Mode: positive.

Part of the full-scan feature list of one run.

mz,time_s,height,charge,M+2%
610.719,47,1.2e2,-,-
1132.463,47,1.1e2,-,-
1032.527,47,1.1e2,-,-
1214.443,47,6.9e1,-,-
1198.443,47,6.7e1,-,-
1081.497,47,6.6e1,-,-
997.532,47,6.5e1,-,-
1115.492,47,6.4e1,-,-
1250.430,47,5.4e1,-,-
947.567,47,5.3e1,-,-
1100.513,47,5.3e1,-,-
1209.445,47,5.1e1,1,-
914.575,47,4.9e1,-,-
1165.460,47,4.8e1,-,-
1125.471,47,4.7e1,-,-
1201.447,47,4.7e1,-,-
990.543,47,4.6e1,-,-
1080.500,47,4.4e1,-,-
290.847,47,2.7e3,-,-
206.882,47,1.7e3,-,-
542.731,47,1.3e3,1,54
458.771,47,1.1e3,1,-
292.850,47,9.1e2,-,-
122.923,47,9.0e2,-,-
208.887,47,5.1e2,-,-
442.801,47,2.7e2,-,-
274.878,47,2.5e2,-,-
626.698,47,2.5e2,-,-
124.926,47,1.9e2,-,-
794.619,47,1.9e2,-,-
374.812,47,1.9e2,-,-
528.759,47,1.8e2,-,-
878.588,47,1.7e2,-,-
546.732,47,1.7e2,-,-
964.547,47,1.7e2,-,-
880.582,47,1.6e2,-,-
1046.507,47,1.3e2,1,-
694.687,47,1.2e2,-,-
780.644,47,1.0e2,-,-
718.619,47,7.9e1,-,-
1218.424,47,7.1e1,-,-
784.607,47,6.0e1,-,-
1454.333,47,5.6e1,-,-
1282.413,47,5.2e1,-,-
1293.401,47,5.0e1,-,-
1034.520,47,4.9e1,-,-
866.593,47,4.3e1,-,-
1004.523,47,4.3e1,-,-
1251.411,47,3.7e1,-,-
712.660,48,1.6e2,-,-
294.850,48,1.4e2,-,-
628.699,48,1.3e2,-,-
1091.508,48,4.2e1,-,-
175.122,48,8.9e1,-,-
222.991,49,3.8e2,-,-
185.035,49,7.5e2,-,-
222.035,49,7.1e1,-,-
105.114,49,6.4e1,-,-
106.054,49,4.0e1,-,-
134.046,50,7.1e1,-,-
147.077,50,3.7e2,-,-
130.048,51,4.4e2,1,-
186.021,51,6.3e1,-,-
102.057,51,9.7e1,-,-
104.072,51,8.3e1,-,-
149.064,52,4.9e1,-,-
455.117,53,1.6e2,-,-
219.027,53,1.3e2,-,-
138.055,54,3.0e2,-,-
263.018,55,3.6e2,-,-
116.071,55,2.4e2,-,-
193.071,55,9.3e1,-,-
490.184,56,2.2e2,-,-
489.190,56,9.0e1,-,-
325.113,56,8.2e2,-,-
343.128,56,4.1e2,-,-
127.039,56,3.6e2,-,-
335.067,56,3.3e2,-,-
705.186,56,2.5e2,-,-
544.140,56,1.7e2,-,-
163.063,56,1.5e2,-,-
527.153,56,9.3e1,-,-
885.243,56,5.5e1,-,-
1048.318,56,4.9e1,-,-
145.052,57,2.6e2,-,-
276.123,57,1.9e2,-,-
545.141,57,1.1e2,-,-
271.086,57,8.6e1,-,-
123.057,57,8.5e1,-,-
1407.438,57,7.5e1,1,-
109.030,57,6.5e1,-,-
883.262,57,6.3e1,2,-
382.085,57,5.9e2,-,-
348.073,57,5.2e2,-,-
365.106,57,2.8e2,-,-
712.201,57,1.0e2,2,-
576.106,57,9.3e1,-,-
707.214,57,8.8e1,1,-
783.219,57,6.1e1,-,-
261.042,57,5.9e1,-,-
